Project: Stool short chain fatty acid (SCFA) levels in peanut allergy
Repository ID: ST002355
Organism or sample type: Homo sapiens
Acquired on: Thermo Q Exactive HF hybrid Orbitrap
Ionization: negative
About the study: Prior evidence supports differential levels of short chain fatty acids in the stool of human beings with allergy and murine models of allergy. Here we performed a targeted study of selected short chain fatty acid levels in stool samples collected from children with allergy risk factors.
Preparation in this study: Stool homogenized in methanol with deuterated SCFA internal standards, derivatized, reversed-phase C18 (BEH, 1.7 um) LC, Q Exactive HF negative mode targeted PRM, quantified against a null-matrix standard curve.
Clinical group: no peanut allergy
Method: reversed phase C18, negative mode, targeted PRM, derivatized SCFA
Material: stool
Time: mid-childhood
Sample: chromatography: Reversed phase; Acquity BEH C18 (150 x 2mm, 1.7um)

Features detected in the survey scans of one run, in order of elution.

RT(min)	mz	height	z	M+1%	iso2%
4.17	157.0494	2.3e4	-	-	-
4.18	219.8447	1.9e4	-	-	-
4.18	216.9087	1.5e4	-	-	-
4.18	255.8607	1.5e4	-	-	-
4.18	185.0422	1.3e4	-	-	-
4.18	327.8592	1.2e4	-	-	-
4.18	327.9735	2.6e4	-	-	-
4.18	325.8618	2.3e4	-	-	-
4.18	403.8779	1.8e4	-	-	-
4.18	213.8964	1.3e4	-	-	-
4.18	363.8754	1.2e4	-	-	-
4.18	384.8932	1.1e4	-	-	-
4.18	284.9155	1.0e4	-	-	-
4.19	443.8649	2.7e4	-	-	-
4.19	239.8961	1.6e4	-	-	-
4.19	305.9172	1.6e4	-	-	-
4.19	164.0454	1.5e4	-	-	-
4.19	221.8418	1.4e4	-	-	-
4.19	288.9142	1.4e4	-	-	-
4.19	174.9965	1.3e4	-	-	-
4.19	189.9202	1.2e4	-	-	-
4.19	231.8707	1.2e4	-	-	-
4.19	359.8617	1.1e4	-	-	-
4.19	442.8934	9.8e3	-	-	-
4.19	164.8350	9.5e3	-	-	-
4.19	291.8741	2.3e4	-	-	-
4.19	388.8907	2.2e4	-	-	-
4.19	265.9102	1.9e4	-	-	-
4.19	295.8813	1.8e4	-	-	-
4.19	351.9006	1.8e4	-	-	-
4.19	433.8362	1.5e4	-	-	-
4.19	247.8842	1.4e4	-	-	-
4.19	287.9155	1.3e4	-	-	-
4.19	161.8487	1.1e4	-	-	-
4.19	234.0515	9.7e3	-	-	-
4.20	167.8356	2.6e4	-	-	-
4.20	211.8300	2.3e4	-	-	-
4.20	160.9143	2.1e4	-	-	-
4.20	256.8947	2.0e4	-	-	-
4.20	299.8503	2.0e4	-	-	-
4.20	345.8637	1.8e4	-	-	-
4.20	228.9595	1.7e4	-	-	-
4.20	226.8990	1.5e4	-	-	-
4.20	282.8796	1.3e4	-	-	-
4.20	387.8754	1.3e4	-	-	-
4.20	341.9051	1.2e4	-	-	-
4.20	237.1068	1.1e4	-	-	-
4.20	163.8458	9.2e3	-	-	-
4.20	411.8930	1.8e4	-	-	-
4.20	171.0264	1.5e4	-	-	-
4.20	272.8800	1.5e4	-	-	-
4.20	259.9090	1.2e4	-	-	-
4.20	237.9238	1.1e4	-	-	-
4.21	283.9130	2.9e4	-	-	-
4.21	369.8603	1.5e4	-	-	-
4.21	202.9601	1.4e4	-	-	-
4.21	210.9492	1.4e4	-	-	-
4.21	288.9529	1.1e4	-	-	-
4.21	355.8546	1.4e4	-	-	-
4.21	199.9204	9.9e3	-	-	-
4.21	222.9188	9.0e3	-	-	-
4.22	171.0189	2.4e4	-	-	-
4.22	186.1126	1.2e4	-	-	-
4.22	187.0602	8.8e3	-	-	-
4.22	237.8969	1.7e4	-	-	-
4.22	282.9359	8.2e3	-	-	-
4.22	292.8700	1.9e4	-	-	-
4.22	196.9429	1.1e4	-	-	-
4.23	223.9016	2.5e4	-	-	-
4.23	225.9149	2.4e4	-	-	-
4.23	316.8869	2.2e4	-	-	-
4.23	301.9339	1.3e4	-	-	-
4.23	342.8430	8.9e3	-	-	-
4.24	235.9901	1.6e4	-	-	-
4.24	174.9957	1.5e4	-	-	-
4.24	249.9182	1.5e4	-	-	-
4.24	345.9012	1.5e4	-	-	-
4.24	226.8999	1.4e4	-	-	-
4.24	267.9233	1.1e4	-	-	-
4.24	207.9842	1.1e4	-	-	-
4.24	367.8376	1.1e4	-	-	-
4.24	359.8616	9.4e3	-	-	-
4.24	279.9542	1.9e4	-	-	-
4.24	284.9155	1.2e4	-	-	-
4.24	181.0158	9.8e3	-	-	-
4.25	377.8569	1.8e4	-	-	-
4.25	247.8843	1.1e4	-	-	-
4.26	423.8423	1.3e4	-	-	-
4.26	389.8911	1.2e4	-	-	-
4.26	388.8581	9.0e3	-	-	-
4.26	233.9461	2.8e4	-	-	-
4.26	272.8894	2.2e4	-	-	-
4.26	213.8868	1.1e4	-	-	-
4.26	393.8489	9.1e3	-	-	-
4.26	319.8884	8.0e3	-	-	-
4.27	250.9151	1.1e4	-	-	-
4.27	162.9071	1.1e4	-	-	-
4.27	258.8915	9.2e3	-	-	-
4.27	226.8970	9.2e3	-	-	-
4.27	163.8458	1.1e4	-	-	-
4.27	183.9131	9.1e3	-	-	-
4.27	222.9187	9.0e3	-	-	-
4.28	230.8993	2.9e4	-	-	-
4.28	284.8858	1.7e4	-	-	-
4.28	212.8861	1.6e4	-	-	-
4.28	292.9864	1.5e4	-	-	-
4.28	333.8770	1.4e4	-	-	-
4.28	314.8733	1.2e4	-	-	-
4.28	255.9504	8.2e3	-	-	-
4.28	340.8766	8.1e3	-	-	-
4.28	344.8213	1.1e4	-	-	-
4.29	211.9137	1.1e4	-	-	-
4.29	384.8932	9.3e3	-	-	-
4.29	178.8777	9.0e3	-	-	-
4.29	171.0189	1.2e4	-	-	-
4.29	187.9104	1.0e4	-	-	-
4.30	164.0342	1.1e4	-	-	-
4.30	418.8455	1.0e4	-	-	-
4.30	254.8796	8.4e3	-	-	-
4.31	429.8590	3.0e4	-	-	-
4.31	373.9046	1.2e4	-	-	-
4.31	164.8350	9.8e3	-	-	-
4.31	216.8885	1.2e4	-	-	-
4.31	218.9695	1.1e4	-	-	-
4.31	367.8376	1.0e4	-	-	-
4.31	187.0602	1.0e4	-	-	-
4.31	364.8773	9.9e3	-	-	-
4.31	195.0596	8.0e3	-	-	-
4.31	264.9089	1.2e4	-	-	-
4.31	276.9217	1.1e4	-	-	-
4.31	199.0967	8.8e3	-	-	-
4.32	254.0777	2.2e4	-	-	-
4.32	226.8994	1.4e4	-	-	-
4.32	376.9032	8.3e3	-	-	-
4.32	333.9147	8.1e3	-	-	-
4.32	246.9229	7.5e3	-	-	-
4.32	387.8754	7.2e3	-	-	-
4.32	249.9341	2.0e4	-	-	-
4.32	161.8929	1.1e4	-	-	-
4.32	214.8916	8.7e3	-	-	-
4.33	207.0502	1.1e4	-	-	-
4.33	159.1015	1.1e4	-	-	-
4.33	229.9366	9.3e3	-	-	-
4.33	250.9152	8.5e3	-	-	-
4.33	199.9204	7.9e3	-	-	-
4.34	282.9360	1.2e4	-	-	-
4.34	169.9063	1.1e4	-	-	-
4.34	243.9556	1.1e4	-	-	-
4.34	329.8381	1.1e4	-	-	-
4.34	273.8843	8.0e3	-	-	-
4.34	310.8869	9.0e3	-	-	-
4.34	210.9828	8.6e3	-	-	-
4.35	220.9232	1.3e4	-	-	-
4.35	360.8574	1.1e4	-	-	-
4.35	393.8491	9.9e3	-	-	-
4.35	243.9171	9.5e3	-	-	-
4.35	255.9504	9.4e3	-	-	-
4.35	411.8542	1.9e4	-	-	-
4.35	160.9115	1.5e4	-	-	-
4.35	281.8544	1.4e4	-	-	-
4.35	306.8770	1.2e4	-	-	-
4.35	177.9046	1.2e4	-	-	-
4.35	288.9529	1.1e4	-	-	-
4.35	379.9215	9.6e3	-	-	-
4.35	312.8579	9.6e3	-	-	-
4.35	223.9015	2.3e4	-	-	-
4.35	284.9156	1.1e4	-	-	-
4.36	176.8996	1.2e4	-	-	-
4.36	300.9188	9.7e3	-	-	-
4.37	282.9532	1.2e4	-	-	-
4.37	355.8931	1.1e4	-	-	-
4.37	224.8823	1.8e4	-	-	-
4.37	231.8707	9.6e3	-	-	-
4.37	264.9089	8.9e3	-	-	-
4.38	226.8976	1.2e4	-	-	-
4.38	215.0666	7.8e3	-	-	-
4.38	314.8733	7.4e3	-	-	-
4.38	240.9241	1.6e4	-	-	-
4.38	202.9601	1.1e4	-	-	-
4.38	269.9057	1.1e4	-	-	-
4.38	168.9467	9.5e3	-	-	-
4.38	208.9824	8.5e3	-	-	-
4.38	317.9216	8.5e3	-	-	-
4.39	238.8893	1.9e4	-	-	-
4.39	259.0133	1.3e4	-	-	-
4.39	272.8985	1.2e4	-	-	-
4.39	250.9151	1.2e4	-	-	-
4.39	356.9236	1.1e4	-	-	-
4.39	288.9142	1.0e4	-	-	-
4.39	281.8543	9.6e3	-	-	-
4.39	342.9471	9.3e3	-	-	-
4.39	239.1282	8.1e3	-	-	-
4.39	215.9258	2.9e4	-	-	-
4.39	339.9078	2.9e4	-	-	-
4.39	370.8863	2.8e4	-	-	-
4.39	265.0302	1.9e4	-	-	-
4.39	159.9641	1.7e4	-	-	-
4.39	323.9000	1.4e4	-	-	-
4.39	253.8602	1.1e4	-	-	-
4.39	417.9246	9.5e3	-	-	-
4.39	387.8753	8.5e3	-	-	-
4.39	169.9064	8.3e3	-	-	-
4.39	284.9060	1.1e4	-	-	-
4.39	287.9156	1.1e4	-	-	-
4.39	164.8944	1.0e4	-	-	-
4.39	246.9229	9.5e3	-	-	-
4.40	174.9969	1.5e4	-	-	-
4.40	185.0422	1.5e4	-	-	-
4.40	180.9115	1.4e4	-	-	-
4.40	207.9845	8.4e3	-	-	-
4.41	269.0486	9.6e3	-	-	-
4.41	286.9117	7.9e3	-	-	-
4.42	246.1634	9.6e3	-	-	-
4.42	384.8744	9.0e3	-	-	-
4.42	319.9832	8.9e3	-	-	-
4.42	191.9305	8.5e3	-	-	-
4.42	269.8446	8.1e3	-	-	-
4.42	286.9694	1.5e4	-	-	-
4.42	341.0886	1.3e4	-	-	-
4.42	171.8309	1.2e4	-	-	-
4.42	155.8729	1.1e4	-	-	-
4.42	161.8487	1.0e4	-	-	-
4.42	174.9330	9.8e3	-	-	-
4.42	240.8864	8.3e3	-	-	-
4.42	345.8934	7.6e3	-	-	-
4.42	359.8617	7.6e3	-	-	-
4.43	171.9400	1.6e4	-	-	-
4.43	266.8818	9.9e3	-	-	-
4.43	308.8896	9.8e3	-	-	-
4.43	215.0666	7.3e3	-	-	-
4.44	218.9816	2.9e4	-	-	-
4.44	237.8969	1.4e4	-	-	-
4.44	186.1126	1.0e4	-	-	-
4.44	239.1282	8.8e3	-	-	-
4.44	199.0015	8.5e3	-	-	-
4.44	320.8905	7.8e3	-	-	-
4.44	186.9113	1.1e4	-	-	-
4.44	168.8352	1.1e4	-	-	-
4.44	211.9136	9.3e3	-	-	-
4.44	219.9305	9.3e3	-	-	-
4.45	198.8845	1.2e4	-	-	-
4.45	168.9191	8.5e3	-	-	-
4.45	193.9258	8.1e3	-	-	-
4.45	245.1025	7.6e3	-	-	-
4.45	267.9234	1.1e4	-	-	-
4.45	204.9659	8.4e3	-	-	-
4.45	200.0095	8.2e3	-	-	-
4.46	200.9397	1.4e4	-	-	-
4.46	214.1441	9.2e3	-	-	-
4.46	199.0967	8.4e3	-	-	-
4.46	281.8545	6.7e3	-	-	-
4.47	348.8588	8.7e3	-	-	-
4.47	320.8905	7.7e3	-	-	-
4.47	166.9602	7.2e3	-	-	-
4.47	151.0389	6.8e3	-	-	-
4.47	344.8214	6.8e3	-	-	-
4.47	265.9273	1.7e4	-	-	-
4.47	266.9941	9.9e3	-	-	-
4.47	176.8831	8.2e3	-	-	-
4.47	171.0189	8.0e3	-	-	-
4.48	295.1043	2.3e4	-	-	-
4.48	376.9035	1.0e4	-	-	-
4.48	213.8869	8.4e3	-	-	-
4.48	236.9117	8.2e3	-	-	-
4.48	333.9147	7.8e3	-	-	-
4.48	231.0869	7.4e3	-	-	-
4.48	208.9824	6.6e3	-	-	-
4.49	174.9960	1.7e4	-	-	-
4.49	235.9902	1.5e4	-	-	-
4.49	226.9000	1.2e4	-	-	-
4.49	445.8540	9.1e3	-	-	-
4.49	254.9052	8.2e3	-	-	-
4.50	294.8846	1.7e4	-	-	-
4.50	287.9156	8.1e3	-	-	-
4.50	269.0486	7.4e3	-	-	-
4.50	187.0134	1.9e4	-	-	-
4.50	224.9121	1.8e4	-	-	-
4.50	183.0265	1.5e4	-	-	-
4.50	152.8825	9.8e3	-	-	-
4.50	214.1068	8.5e3	-	-	-
4.51	154.9950	1.6e4	-	-	-
4.51	247.8896	1.1e4	-	-	-
4.51	367.9061	9.2e3	-	-	-
4.51	391.8963	7.5e3	-	-	-
4.51	458.8613	7.0e3	-	-	-
4.51	333.9147	8.0e3	-	-	-
4.51	207.8776	7.7e3	-	-	-
4.52	243.9556	1.1e4	-	-	-
4.52	283.9466	7.9e3	-	-	-
4.53	289.0234	2.4e4	-	-	-
4.53	225.0070	1.4e4	-	-	-
4.53	343.8931	1.3e4	-	-	-
4.53	175.0601	1.0e4	-	-	-
4.53	222.9188	9.7e3	-	-	-
4.53	208.9824	8.1e3	-	-	-
4.53	470.8855	8.0e3	-	-	-
4.53	312.8844	1.1e4	-	-	-
4.53	327.8592	9.1e3	-	-	-
4.53	211.9137	7.8e3	-	-	-
4.53	273.8842	6.3e3	-	-	-
4.53	204.9659	1.0e4	-	-	-
4.53	218.9696	7.7e3	-	-	-
4.53	365.8485	7.7e3	-	-	-
4.54	224.9985	2.7e4	-	-	-
4.54	365.8884	1.7e4	-	-	-
4.54	264.9281	1.6e4	-	-	-
4.54	180.9116	1.2e4	-	-	-
4.54	168.9191	1.1e4	-	-	-
4.54	168.9466	9.4e3	-	-	-
4.54	269.9058	9.2e3	-	-	-
4.54	243.9171	6.7e3	-	-	-
4.54	216.8885	1.1e4	-	-	-
4.54	207.9835	8.4e3	-	-	-
4.55	174.9962	1.7e4	-	-	-
4.55	244.9597	1.5e4	-	-	-
4.55	181.0156	1.2e4	-	-	-
4.55	333.8770	9.5e3	-	-	-
4.55	168.9476	9.3e3	-	-	-
4.55	393.8491	8.4e3	-	-	-
4.55	150.8854	8.0e3	-	-	-
4.55	183.9135	7.3e3	-	-	-
4.55	464.8782	8.7e3	-	-	-
4.55	355.8602	7.2e3	-	-	-
4.56	210.9828	1.1e4	-	-	-
4.56	251.8631	7.9e3	-	-	-
4.56	255.9503	7.9e3	-	-	-
4.56	247.8843	7.5e3	-	-	-
4.56	198.8845	1.1e4	-	-	-
4.56	200.0095	7.8e3	-	-	-
4.56	193.9258	7.7e3	-	-	-
4.56	257.0485	7.6e3	-	-	-
4.57	288.9143	1.2e4	-	-	-
4.57	158.8918	1.1e4	-	-	-
4.57	387.8754	9.1e3	-	-	-
4.57	281.8544	9.1e3	-	-	-
4.57	308.9115	9.1e3	-	-	-
4.57	187.0602	8.2e3	-	-	-
4.57	282.9532	1.2e4	-	-	-
4.57	244.1537	8.7e3	-	-	-
4.57	312.8752	7.7e3	-	-	-
4.57	371.8495	7.5e3	-	-	-
4.57	171.8309	7.3e3	-	-	-
4.57	191.9299	7.2e3	-	-	-
4.58	320.9032	2.1e4	-	-	-
4.58	253.8601	8.8e3	-	-	-
4.58	310.8869	8.7e3	-	-	-
4.58	199.0967	8.5e3	-	-	-
4.58	242.8993	8.2e3	-	-	-
4.59	169.8325	2.3e4	-	-	-
4.59	349.8419	7.9e3	-	-	-
4.59	242.8743	7.6e3	-	-	-
4.59	293.0606	1.7e4	-	-	-
4.59	246.9229	9.0e3	-	-	-
4.59	174.9330	8.2e3	-	-	-
4.60	152.9242	9.5e3	-	-	-
4.60	379.9214	9.9e3	-	-	-
4.60	264.9089	7.1e3	-	-	-
4.60	217.1074	7.0e3	-	-	-
4.61	247.8898	9.3e3	-	-	-
4.61	333.8381	8.6e3	-	-	-
4.61	219.9305	8.1e3	-	-	-
4.61	161.8929	7.6e3	-	-	-
4.62	235.8611	1.4e4	-	-	-
4.62	359.8617	7.6e3	-	-	-
4.62	419.8882	7.0e3	-	-	-
4.62	226.8999	1.1e4	-	-	-
4.62	430.8601	1.1e4	-	-	-
4.62	198.0785	8.5e3	-	-	-
4.62	340.8767	7.9e3	-	-	-
4.62	298.9007	7.6e3	-	-	-
4.62	355.8602	7.0e3	-	-	-
4.63	220.9232	1.0e4	-	-	-
4.63	267.9234	9.8e3	-	-	-
4.63	207.8769	8.2e3	-	-	-
4.63	245.1024	7.5e3	-	-	-
4.63	391.8875	7.1e3	-	-	-
4.63	189.9067	6.8e3	-	-	-
4.63	463.8954	8.0e3	-	-	-
4.63	244.8876	2.2e4	-	-	-
4.63	237.8970	1.1e4	-	-	-
4.63	386.8618	8.9e3	-	-	-
4.63	247.8843	7.0e3	-	-	-
4.64	250.9152	1.0e4	-	-	-
4.64	470.8855	8.8e3	-	-	-
4.64	214.1441	8.6e3	-	-	-
4.64	269.0486	8.2e3	-	-	-
4.64	152.8825	8.0e3	-	-	-
4.64	195.9062	8.0e3	-	-	-
4.64	327.8591	7.5e3	-	-	-
4.64	240.8865	7.8e3	-	-	-
4.64	189.0759	6.8e3	-	-	-
4.65	231.8707	1.1e4	-	-	-
4.65	319.8886	8.4e3	-	-	-
4.65	216.8699	6.4e3	-	-	-
4.65	367.9060	7.5e3	-	-	-
4.65	300.9189	7.2e3	-	-	-
4.65	150.8854	6.9e3	-	-	-
4.66	198.8843	8.6e3	-	-	-
4.66	282.8795	8.3e3	-	-	-
4.66	165.9295	8.3e3	-	-	-
